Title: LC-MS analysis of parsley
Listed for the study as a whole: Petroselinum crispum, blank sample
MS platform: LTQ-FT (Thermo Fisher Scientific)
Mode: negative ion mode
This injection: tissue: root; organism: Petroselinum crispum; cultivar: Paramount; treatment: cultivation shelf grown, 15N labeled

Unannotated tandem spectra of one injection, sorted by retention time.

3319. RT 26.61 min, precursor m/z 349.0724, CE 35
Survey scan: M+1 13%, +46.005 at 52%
MZ,height
112.8639,0.11
119.0223,0.11
125.0275,0.52
142.9969,0.15
160.9413,0.07
168.8503,1.00
179.0371,0.36
215.1078,0.05
216.1736,0.05
217.0990,0.04
233.0874,0.05
303.1804,0.13
305.1660,0.13
331.3037,0.06

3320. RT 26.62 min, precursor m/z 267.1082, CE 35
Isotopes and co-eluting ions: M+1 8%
MZ,height
97.1158,0.04
122.9038,0.04
162.9943,0.07
178.9531,0.05
195.2288,0.08
207.2014,0.07
219.8737,0.06
221.0268,1.00
223.0957,0.49
249.0859,0.18

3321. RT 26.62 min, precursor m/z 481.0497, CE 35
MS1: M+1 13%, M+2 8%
MZ,height
265.0117,0.07
353.1679,0.24
369.1891,0.12
385.1473,0.11
396.2379,0.08
397.2320,0.57
415.1694,0.33
429.1274,0.08
435.0948,0.09
437.2470,0.08
445.1783,0.08
447.0932,0.09
462.1485,0.15
463.0943,1.00

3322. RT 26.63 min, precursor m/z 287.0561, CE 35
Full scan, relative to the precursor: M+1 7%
MZ,height
153.9397,0.04
154.9597,1.00

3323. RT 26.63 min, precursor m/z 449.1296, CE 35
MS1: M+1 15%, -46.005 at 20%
MZ,height
209.1984,0.03
299.3029,0.04
361.1864,0.12
377.0746,0.03
403.2384,1.00
404.9850,0.05

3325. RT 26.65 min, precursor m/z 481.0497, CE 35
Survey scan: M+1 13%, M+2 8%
MZ,height
265.1712,0.08
283.1920,0.08
309.2088,0.09
353.1444,0.23
369.1692,0.13
371.2158,0.08
385.2029,0.11
396.4502,0.11
397.2417,0.62
415.2485,0.37
429.1336,0.12
445.1705,0.11
447.2863,0.08
463.1869,1.00

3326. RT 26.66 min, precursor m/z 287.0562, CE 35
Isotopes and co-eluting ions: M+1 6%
MZ,height
154.9438,1.00

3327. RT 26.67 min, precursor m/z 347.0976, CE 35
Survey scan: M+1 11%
MZ,height
215.0532,0.28
301.1543,1.00
329.2171,0.05

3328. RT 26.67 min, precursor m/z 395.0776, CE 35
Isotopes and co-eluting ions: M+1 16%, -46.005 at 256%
MZ,height
148.9536,0.36
196.9796,0.19
214.8606,0.15
233.2148,0.20
240.9952,0.70
242.7735,0.12
265.1555,0.42
295.0152,0.40
331.0803,0.10
336.8268,0.10
349.1909,0.41
351.2658,1.00
377.0915,0.80
382.9335,0.21

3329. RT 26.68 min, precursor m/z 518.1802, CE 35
MZ,height
169.0789,0.04
224.9418,0.03
229.9198,0.04
302.3383,0.05
314.3621,0.05
352.3391,0.03
371.6518,0.11
382.2849,0.04
384.3040,0.08
427.1463,0.06
471.1629,0.08
472.2275,1.00
485.2225,0.04
487.9698,0.03

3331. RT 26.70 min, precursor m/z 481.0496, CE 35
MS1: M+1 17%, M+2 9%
MZ,height
309.1685,0.06
327.0413,0.07
353.2100,0.20
369.2389,0.07
371.2229,0.08
385.0962,0.14
397.1951,0.62
415.2572,0.32
429.1584,0.11
435.0653,0.08
445.0867,0.10
447.1504,0.08
462.1601,0.12
463.0934,1.00

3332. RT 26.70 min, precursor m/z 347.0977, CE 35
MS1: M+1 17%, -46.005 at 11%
MZ,height
215.1504,0.17
301.1751,1.00
329.1050,0.05

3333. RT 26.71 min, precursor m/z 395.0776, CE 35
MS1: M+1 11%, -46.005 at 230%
MZ,height
152.8299,0.19
215.1556,0.36
232.8924,0.30
241.0506,0.82
279.0346,0.17
295.1379,0.45
297.0590,0.20
305.1112,0.18
321.2009,0.14
332.8048,0.18
347.2359,0.23
349.1056,0.41
351.1838,0.72
377.1186,1.00

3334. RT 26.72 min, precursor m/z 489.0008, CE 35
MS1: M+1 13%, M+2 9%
MZ,height
309.2568,0.08
409.1741,1.00

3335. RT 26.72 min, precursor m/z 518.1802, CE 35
MZ,height
267.2712,0.08
286.1541,0.07
369.1912,0.09
385.9985,0.05
405.7107,0.09
418.0916,0.05
434.1600,0.10
439.9263,0.12
456.3750,0.08
472.2083,1.00
473.9567,0.12
475.1551,0.13
500.3384,0.04
501.2198,0.08

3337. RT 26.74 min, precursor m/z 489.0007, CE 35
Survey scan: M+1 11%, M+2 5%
MZ,height
309.0816,0.12
409.0942,1.00

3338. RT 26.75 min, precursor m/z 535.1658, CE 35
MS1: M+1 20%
MZ,height
195.0677,0.13
309.3254,0.15
345.2396,0.40
371.0837,0.18
405.0946,0.17
434.8985,0.21
443.2586,0.12
471.2595,0.38
472.6609,0.53
475.3464,0.26
491.1533,0.49
503.3585,0.38
505.5405,0.19
517.2995,1.00

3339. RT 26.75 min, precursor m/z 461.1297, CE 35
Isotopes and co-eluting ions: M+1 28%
MZ,height
160.9165,0.06
285.1462,0.12
345.1266,0.06
417.2840,1.00
443.1967,0.17

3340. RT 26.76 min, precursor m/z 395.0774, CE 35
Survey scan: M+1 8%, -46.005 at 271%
MZ,height
161.0680,0.17
213.1518,0.17
215.1907,0.20
218.7943,0.16
241.0776,0.92
245.1542,0.19
263.1700,0.15
293.1447,0.22
295.0946,0.18
331.1427,0.20
350.7288,0.27
351.3493,0.83
359.2267,0.21
377.2307,1.00

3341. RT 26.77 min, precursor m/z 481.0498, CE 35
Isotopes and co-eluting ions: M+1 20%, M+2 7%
MZ,height
327.1710,0.05
353.2799,0.16
369.1583,0.09
371.1834,0.05
385.2233,0.09
397.1377,0.47
398.2146,0.10
415.2479,0.25
429.1221,0.09
435.2055,0.05
444.8940,0.12
447.0798,0.08
463.0797,1.00
464.1624,0.25

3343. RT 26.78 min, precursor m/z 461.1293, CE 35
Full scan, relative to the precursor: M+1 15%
MZ,height
161.0436,0.03
285.1638,0.11
345.2902,0.05
417.2105,1.00
443.1736,0.19

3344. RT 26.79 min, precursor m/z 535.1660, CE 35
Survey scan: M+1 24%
MZ,height
157.0324,0.17
174.9300,0.21
337.1167,0.23
345.1587,0.40
389.3606,0.24
417.2792,0.17
429.2740,0.24
459.0129,0.18
471.2534,0.45
475.3207,0.26
489.1678,0.33
490.6992,0.19
503.2487,0.37
517.2409,1.00

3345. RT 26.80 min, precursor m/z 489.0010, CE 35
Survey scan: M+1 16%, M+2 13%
MZ,height
309.1936,0.09
320.9531,0.04
409.1557,1.00

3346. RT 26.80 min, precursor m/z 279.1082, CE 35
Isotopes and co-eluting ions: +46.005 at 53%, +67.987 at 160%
MZ,height
88.9132,0.67
100.9307,0.74
112.9095,0.67
117.0584,0.25
118.9672,1.00
124.9172,0.16
130.9336,0.28
142.9952,0.44
148.9505,0.18
160.9601,0.14
178.8886,0.21
232.9914,0.37
235.0527,0.19
261.0097,0.62

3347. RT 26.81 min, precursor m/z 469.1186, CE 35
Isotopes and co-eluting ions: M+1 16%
MZ,height
144.9140,0.08
179.1809,0.04
206.8766,0.04
321.0315,0.04
341.1629,0.55
368.2417,0.05
378.9387,0.04
380.9065,0.10
409.3797,0.07
423.1187,1.00
425.1031,0.70
438.9722,0.04
450.5172,0.10
451.3074,0.10

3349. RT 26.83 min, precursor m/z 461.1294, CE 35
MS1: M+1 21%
MZ,height
161.0471,0.04
285.1725,0.13
417.2099,1.00
443.1806,0.19

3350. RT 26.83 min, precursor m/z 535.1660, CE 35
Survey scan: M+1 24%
MZ,height
174.9598,0.15
178.9765,0.12
215.2150,0.14
327.0833,0.14
337.2082,0.15
345.2261,0.69
455.1860,0.21
461.0292,0.18
475.3186,0.64
490.9987,0.23
499.4259,0.12
503.4788,0.25
516.6517,0.16
517.3210,1.00

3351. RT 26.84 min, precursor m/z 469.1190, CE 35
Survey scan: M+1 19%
MZ,height
145.0207,0.16
160.8347,0.03
169.0695,0.06
247.1355,0.05
307.2417,0.07
339.0408,0.06
341.1158,0.48
371.2708,0.06
383.0442,0.08
423.2115,1.00
425.1593,0.78
450.2787,0.05
451.0983,0.06

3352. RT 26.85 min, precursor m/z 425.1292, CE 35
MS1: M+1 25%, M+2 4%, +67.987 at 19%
MZ,height
156.8624,0.06
206.9464,0.04
321.2005,0.12
339.2488,0.04
365.2568,0.83
379.1635,0.05
383.1649,1.00
407.2080,0.14

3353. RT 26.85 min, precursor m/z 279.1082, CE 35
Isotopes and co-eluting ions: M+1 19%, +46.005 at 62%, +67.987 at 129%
MZ,height
86.9865,0.07
88.9457,0.67
100.8803,0.72
113.0116,0.66
115.0117,0.10
118.9798,1.00
130.9165,0.31
143.0206,0.43
149.0005,0.16
161.0415,0.22
178.9419,0.38
233.0944,0.22
234.9688,0.10
261.1009,0.31

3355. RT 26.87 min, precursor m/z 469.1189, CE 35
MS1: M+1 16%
MZ,height
179.1587,0.07
307.2182,0.04
341.2728,0.32
423.0941,1.00
425.2150,0.45
451.0667,0.17

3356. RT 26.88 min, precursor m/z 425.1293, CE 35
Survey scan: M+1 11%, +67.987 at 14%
MZ,height
321.2626,0.13
365.1542,0.76
383.1726,1.00
407.1092,0.13

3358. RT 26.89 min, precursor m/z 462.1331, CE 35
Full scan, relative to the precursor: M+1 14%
MZ,height
161.0482,0.04
285.0634,0.14
286.1309,0.05
417.2386,1.00
418.1979,0.49
443.1905,0.21
444.2437,0.07

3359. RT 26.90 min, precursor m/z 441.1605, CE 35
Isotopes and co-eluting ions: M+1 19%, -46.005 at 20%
MZ,height
311.1467,0.04
395.2882,1.00
397.3439,0.04

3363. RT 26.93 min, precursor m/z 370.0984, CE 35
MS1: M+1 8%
MZ,height
161.0325,0.07
161.9777,0.08
163.0056,0.12
164.0697,0.10
207.0677,0.88
208.1129,1.00

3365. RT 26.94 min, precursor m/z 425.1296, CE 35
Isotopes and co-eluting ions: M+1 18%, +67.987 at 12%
MZ,height
157.0616,0.04
321.1928,0.15
361.9145,0.04
365.1787,0.80
379.1253,0.04
381.1893,0.08
383.2802,1.00
407.1910,0.18

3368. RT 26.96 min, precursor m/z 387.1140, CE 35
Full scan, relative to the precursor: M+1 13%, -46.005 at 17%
MZ,height
341.1328,1.00

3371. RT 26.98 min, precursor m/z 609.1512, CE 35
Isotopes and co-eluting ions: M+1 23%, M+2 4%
MZ,height
181.0053,0.11
213.0795,0.09
257.1656,0.70
258.0593,0.07
275.1504,1.00
276.1761,0.10
333.1594,0.19
447.0814,0.27
448.1196,0.07
479.1672,0.37
480.2421,0.10
495.1847,0.07
591.2902,0.71
592.3179,0.17

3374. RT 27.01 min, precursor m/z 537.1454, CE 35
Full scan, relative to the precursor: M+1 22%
MZ,height
167.0102,0.07
329.1764,1.00
490.8713,0.56
518.8948,0.04

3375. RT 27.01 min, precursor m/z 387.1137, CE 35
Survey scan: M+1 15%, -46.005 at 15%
MZ,height
207.0439,0.05
341.2266,1.00

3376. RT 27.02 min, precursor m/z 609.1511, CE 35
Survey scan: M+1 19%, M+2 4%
MZ,height
180.9823,0.06
213.2070,0.07
257.0797,0.61
258.0987,0.08
275.0821,1.00
276.1880,0.13
333.1676,0.16
367.2169,0.06
447.1334,0.29
479.1837,0.25
480.2290,0.06
495.2229,0.12
591.2142,0.62
592.2655,0.14

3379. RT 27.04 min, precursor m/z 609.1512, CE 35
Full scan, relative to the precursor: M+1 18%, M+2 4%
MZ,height
180.8437,0.11
213.0407,0.08
256.1960,0.07
257.1447,0.75
275.1733,1.00
333.1096,0.21
367.2365,0.12
381.1160,0.04
447.1239,0.20
479.1749,0.37
495.1782,0.20
565.2960,0.04
590.3804,0.12
591.3064,0.75

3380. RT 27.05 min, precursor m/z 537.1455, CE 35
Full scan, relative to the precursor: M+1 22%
MZ,height
167.0688,0.08
329.1628,1.00
490.3366,0.05
491.0128,0.42
519.2522,0.04

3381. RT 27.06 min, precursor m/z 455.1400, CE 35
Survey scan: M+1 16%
MZ,height
339.2408,0.13
369.2230,0.05
409.2973,0.12
411.2190,1.00

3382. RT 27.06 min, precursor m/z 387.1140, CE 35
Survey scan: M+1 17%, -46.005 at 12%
MZ,height
207.0934,0.08
341.1754,1.00

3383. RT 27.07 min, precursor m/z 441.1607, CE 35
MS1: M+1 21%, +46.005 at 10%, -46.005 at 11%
MZ,height
311.0246,0.06
395.2223,1.00
397.3427,0.05
423.0804,0.04

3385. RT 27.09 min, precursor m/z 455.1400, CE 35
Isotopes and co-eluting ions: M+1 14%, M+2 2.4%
MZ,height
339.1453,0.07
409.2888,0.06
411.2711,1.00
437.2789,0.03

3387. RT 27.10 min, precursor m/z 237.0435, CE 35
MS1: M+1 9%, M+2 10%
MZ,height
136.9086,1.00

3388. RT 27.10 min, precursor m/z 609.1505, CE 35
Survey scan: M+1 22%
MZ,height
181.0539,0.06
210.9060,0.05
256.9775,0.65
275.1447,1.00
333.0495,0.13
349.2363,0.08
367.1647,0.26
381.2354,0.23
447.2399,0.27
479.0530,0.31
495.1868,0.33
564.9693,0.22
590.0929,0.07
591.3419,0.62

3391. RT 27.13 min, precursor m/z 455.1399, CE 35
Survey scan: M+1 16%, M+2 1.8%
MZ,height
339.1772,0.07
409.1751,0.03
411.2448,1.00

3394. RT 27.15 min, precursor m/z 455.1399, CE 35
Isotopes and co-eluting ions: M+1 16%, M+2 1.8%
MZ,height
339.0510,0.03
340.2429,0.04
368.0835,0.05
410.2178,0.11
411.2400,0.14
412.2737,1.00

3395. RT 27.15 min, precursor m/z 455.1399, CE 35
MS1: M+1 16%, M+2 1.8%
MZ,height
411.1141,1.00
413.1643,0.09

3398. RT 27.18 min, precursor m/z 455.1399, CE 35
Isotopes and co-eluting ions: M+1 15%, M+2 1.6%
MZ,height
340.2533,0.05
355.9472,0.06
364.1019,0.04
368.2954,0.04
410.0587,0.09
411.3282,0.09
412.2035,1.00

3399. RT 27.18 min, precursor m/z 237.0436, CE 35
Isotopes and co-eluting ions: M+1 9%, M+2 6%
MZ,height
136.8972,1.00
190.9561,0.03
219.1299,0.04

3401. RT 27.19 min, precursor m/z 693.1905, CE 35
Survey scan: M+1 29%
MZ,height
241.1835,0.15
336.3057,0.35
341.1933,0.59
351.1930,0.27
354.8930,0.25
359.1427,0.61
457.8115,0.24
545.0420,0.20
573.5026,0.92
575.9229,0.64
601.4046,0.59
631.2742,0.75
661.3782,0.37
675.4150,1.00

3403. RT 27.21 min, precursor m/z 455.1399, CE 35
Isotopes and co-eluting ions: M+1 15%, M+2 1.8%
MZ,height
339.3366,0.09
340.1707,0.06
410.4199,0.14
412.2354,1.00
438.2288,0.03

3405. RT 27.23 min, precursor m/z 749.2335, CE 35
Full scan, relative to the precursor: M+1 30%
MZ,height
317.0448,0.17
352.9165,0.18
369.1595,0.18
411.4551,0.16
415.2192,0.17
581.2735,0.22
595.5057,0.32
649.3007,1.00
663.5667,0.14
690.4606,0.24
695.8376,0.53
705.2693,0.41
726.3694,0.25
731.4178,0.62

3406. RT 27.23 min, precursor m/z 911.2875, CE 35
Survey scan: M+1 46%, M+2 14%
MZ,height
351.3231,0.20
411.3776,1.00
455.3156,0.32
499.2570,0.13
621.2144,0.12
779.1175,0.66
810.8336,0.10
867.6511,0.41
880.7406,0.15
892.2242,0.12
893.3158,0.56

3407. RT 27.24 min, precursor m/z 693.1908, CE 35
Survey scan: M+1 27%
MZ,height
341.1516,1.00
351.1641,0.72
413.2877,0.39
421.2109,0.52
489.1838,0.24
500.9589,0.24
517.3374,0.42
539.2875,0.24
600.9432,0.20
607.4003,0.35
633.3236,0.47
649.3331,0.86
663.7204,0.48
675.2258,0.83

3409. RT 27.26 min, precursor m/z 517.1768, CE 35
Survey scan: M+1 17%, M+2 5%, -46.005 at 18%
MZ,height
401.3104,0.06
471.3239,1.00
494.8599,0.03

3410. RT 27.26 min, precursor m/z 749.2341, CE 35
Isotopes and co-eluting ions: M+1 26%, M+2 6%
MZ,height
369.3675,0.64
399.3298,0.28
411.2070,0.72
454.4007,0.21
465.2064,0.16
543.6462,0.14
651.6354,0.21
677.2552,0.14
685.0743,0.46
694.5729,0.26
703.3063,0.12
705.3710,0.21
718.9780,0.49
731.3511,1.00

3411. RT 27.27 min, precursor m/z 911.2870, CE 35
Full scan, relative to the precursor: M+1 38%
MZ,height
369.3098,1.00
455.0701,0.49
573.1508,0.08
731.2495,0.42
735.3395,0.09
747.8986,0.29
800.6547,0.18
823.1377,0.31
831.5041,0.19
888.7764,0.78
892.7186,0.10

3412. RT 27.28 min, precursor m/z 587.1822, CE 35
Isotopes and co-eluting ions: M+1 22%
MZ,height
243.2399,0.17
366.9915,0.10
369.2237,0.18
373.0770,0.13
392.8618,0.14
397.3287,0.21
411.2183,0.61
427.3591,0.08
465.1915,0.37
479.3558,0.15
539.1912,0.33
540.9637,0.10
543.5645,0.25
569.1412,1.00

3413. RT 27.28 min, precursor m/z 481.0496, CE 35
MZ,height
253.2061,0.06
353.1876,0.21
369.1519,0.07
371.2131,0.07
385.2487,0.08
397.1475,0.50
400.8607,0.06
415.2482,0.25
429.1320,0.08
437.1673,0.10
445.0412,0.06
447.1945,0.08
462.5321,0.15
463.2117,1.00

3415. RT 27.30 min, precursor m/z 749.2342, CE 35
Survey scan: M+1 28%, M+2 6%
MZ,height
259.2383,0.11
369.2744,0.50
411.3694,1.00
454.7338,0.15
455.4500,0.31
485.1470,0.11
487.1876,0.09
628.4186,0.19
631.1426,0.12
632.2707,0.11
659.4088,0.12
715.0504,0.18
719.5842,0.14
731.3389,0.49

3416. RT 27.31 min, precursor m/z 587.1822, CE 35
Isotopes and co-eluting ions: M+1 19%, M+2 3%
MZ,height
249.2404,0.16
389.2206,0.18
407.2625,0.49
411.4351,0.23
425.3106,0.68
447.3439,0.19
469.2806,0.18
509.3057,0.48
527.3898,0.19
539.1699,0.22
541.1899,0.48
543.1688,0.82
569.2425,1.00
577.9924,0.40

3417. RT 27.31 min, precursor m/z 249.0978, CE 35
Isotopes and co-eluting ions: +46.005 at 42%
MZ,height
117.0062,0.23
133.0758,0.39
160.9952,0.47
164.9066,0.17
167.0162,0.78
172.9158,0.18
200.7929,0.24
203.0068,0.18
204.8951,0.44
207.0674,0.24
217.1595,0.20
219.2199,0.29
220.0927,0.25
231.1288,1.00

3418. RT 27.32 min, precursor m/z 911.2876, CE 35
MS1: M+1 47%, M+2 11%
MZ,height
369.3970,0.25
411.3613,0.94
455.1027,0.72
509.2682,0.61
735.1875,0.80
823.7006,0.66
825.2581,0.10
849.3177,0.80
864.9270,0.17
881.0080,0.10
889.4335,1.00
893.0756,0.38

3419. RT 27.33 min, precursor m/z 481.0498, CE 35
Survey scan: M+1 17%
MZ,height
309.0477,0.08
352.2834,0.06
353.2837,0.14
369.1659,0.10
371.2478,0.06
385.1970,0.13
397.1433,0.54
415.2476,0.22
429.0870,0.06
435.1120,0.09
437.1690,0.09
445.1176,0.10
462.1059,0.09
463.0699,1.00

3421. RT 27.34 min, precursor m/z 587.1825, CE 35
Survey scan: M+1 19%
MZ,height
242.8572,0.29
249.0378,0.21
254.1254,0.24
277.3209,0.19
457.2340,0.35
469.1182,0.21
495.1573,0.61
522.6432,0.41
525.3599,0.17
541.1436,0.24
542.5000,0.89
543.4407,0.95
550.4604,0.18
569.4726,1.00

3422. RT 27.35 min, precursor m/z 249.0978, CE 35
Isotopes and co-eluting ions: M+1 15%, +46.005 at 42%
MZ,height
86.9115,0.24
132.9321,0.09
144.9114,0.09
154.1402,0.07
160.7957,0.16
167.1051,0.21
201.0776,0.13
202.9689,0.51
205.0769,0.41
206.0701,0.08
218.0174,0.07
219.1254,0.12
231.0157,1.00
233.2262,0.09

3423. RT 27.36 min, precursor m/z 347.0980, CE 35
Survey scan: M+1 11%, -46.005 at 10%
MZ,height
215.0841,0.04
301.1098,1.00

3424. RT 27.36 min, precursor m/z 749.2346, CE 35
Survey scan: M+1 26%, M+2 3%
MZ,height
294.0607,0.42
334.0591,0.19
386.9987,0.14
536.5657,0.90
568.2660,0.21
574.3730,0.51
581.9915,0.66
586.3986,0.27
664.4633,0.20
703.6915,0.45
706.4651,0.61
718.2586,0.26
719.4816,0.56
731.7626,1.00

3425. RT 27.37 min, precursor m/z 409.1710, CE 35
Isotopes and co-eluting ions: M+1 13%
MZ,height
155.0628,0.29
161.0758,0.08
164.9879,0.07
178.9349,0.73
211.1665,0.23
229.2114,0.07
233.2458,0.10
241.0114,0.38
323.1302,0.21
335.2644,0.10
361.3029,0.28
363.2161,1.00
365.2204,0.38
391.0779,0.13

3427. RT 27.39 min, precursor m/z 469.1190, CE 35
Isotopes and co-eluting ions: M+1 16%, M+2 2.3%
MZ,height
425.1925,1.00

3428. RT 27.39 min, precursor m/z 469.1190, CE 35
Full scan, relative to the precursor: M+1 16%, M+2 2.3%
MZ,height
425.2162,1.00
426.3083,0.86

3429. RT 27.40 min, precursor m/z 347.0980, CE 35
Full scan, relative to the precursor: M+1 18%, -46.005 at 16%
MZ,height
301.1196,1.00

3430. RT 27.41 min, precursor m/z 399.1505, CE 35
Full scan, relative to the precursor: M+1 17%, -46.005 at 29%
MZ,height
237.1120,0.06
353.1982,1.00

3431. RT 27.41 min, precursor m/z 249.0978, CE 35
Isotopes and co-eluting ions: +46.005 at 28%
MZ,height
161.0961,0.85
167.0950,0.30
178.9419,0.14
190.0396,0.08
192.9746,0.07
201.0936,0.12
203.1214,0.09
204.9936,0.09
206.1724,0.08
214.9995,0.13
217.0378,0.13
218.8831,0.33
221.0054,0.11
231.2816,1.00

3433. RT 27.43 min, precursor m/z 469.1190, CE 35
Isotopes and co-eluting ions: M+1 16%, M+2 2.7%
MZ,height
425.1988,1.00

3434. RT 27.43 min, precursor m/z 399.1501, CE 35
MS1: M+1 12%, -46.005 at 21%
MZ,height
353.2003,1.00

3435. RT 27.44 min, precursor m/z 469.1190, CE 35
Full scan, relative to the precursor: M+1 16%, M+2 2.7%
MZ,height
425.2744,0.26
426.2645,1.00

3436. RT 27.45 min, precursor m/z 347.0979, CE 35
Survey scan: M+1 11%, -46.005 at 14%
MZ,height
301.1058,1.00

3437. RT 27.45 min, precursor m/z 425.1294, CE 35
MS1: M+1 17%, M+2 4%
MZ,height
156.9789,0.09
175.0757,0.12
199.9498,0.04
207.0921,0.20
263.1581,0.04
303.2906,0.04
307.1358,0.05
321.2456,1.00
339.1894,0.13
363.3346,0.06
365.2133,0.24
380.4262,0.04
389.3658,0.07
407.1950,0.36

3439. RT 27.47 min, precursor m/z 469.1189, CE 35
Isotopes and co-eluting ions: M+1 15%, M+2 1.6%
MZ,height
425.1913,1.00

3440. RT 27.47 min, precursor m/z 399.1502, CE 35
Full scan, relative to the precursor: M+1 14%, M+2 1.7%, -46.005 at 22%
MZ,height
353.2156,1.00

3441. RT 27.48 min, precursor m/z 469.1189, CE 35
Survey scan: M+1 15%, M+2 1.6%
MZ,height
341.1931,0.03
425.1921,1.00
426.2826,0.71
451.2533,0.03

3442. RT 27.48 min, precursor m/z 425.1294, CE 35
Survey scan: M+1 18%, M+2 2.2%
MZ,height
156.9566,0.05
175.0009,0.13
201.0724,0.04
207.1107,0.19
262.0768,0.03
262.9157,0.04
303.1863,0.07
307.1047,0.04
321.1586,1.00
339.2327,0.09
365.1502,0.18
383.2247,0.09
389.1725,0.05
407.2297,0.29

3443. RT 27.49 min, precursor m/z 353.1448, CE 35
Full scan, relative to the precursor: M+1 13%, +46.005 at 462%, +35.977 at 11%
MZ,height
160.9830,0.11
221.0757,1.00

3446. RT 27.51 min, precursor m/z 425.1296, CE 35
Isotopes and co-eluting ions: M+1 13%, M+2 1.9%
MZ,height
175.0709,0.11
207.0441,0.13
303.1800,0.05
321.2037,1.00
339.2230,0.15
363.0582,0.03
365.1872,0.29
383.3923,0.06
389.2559,0.08
407.2909,0.30

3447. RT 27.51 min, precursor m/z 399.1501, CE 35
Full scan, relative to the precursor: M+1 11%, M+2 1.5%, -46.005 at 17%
MZ,height
354.1566,1.00
382.3627,0.06
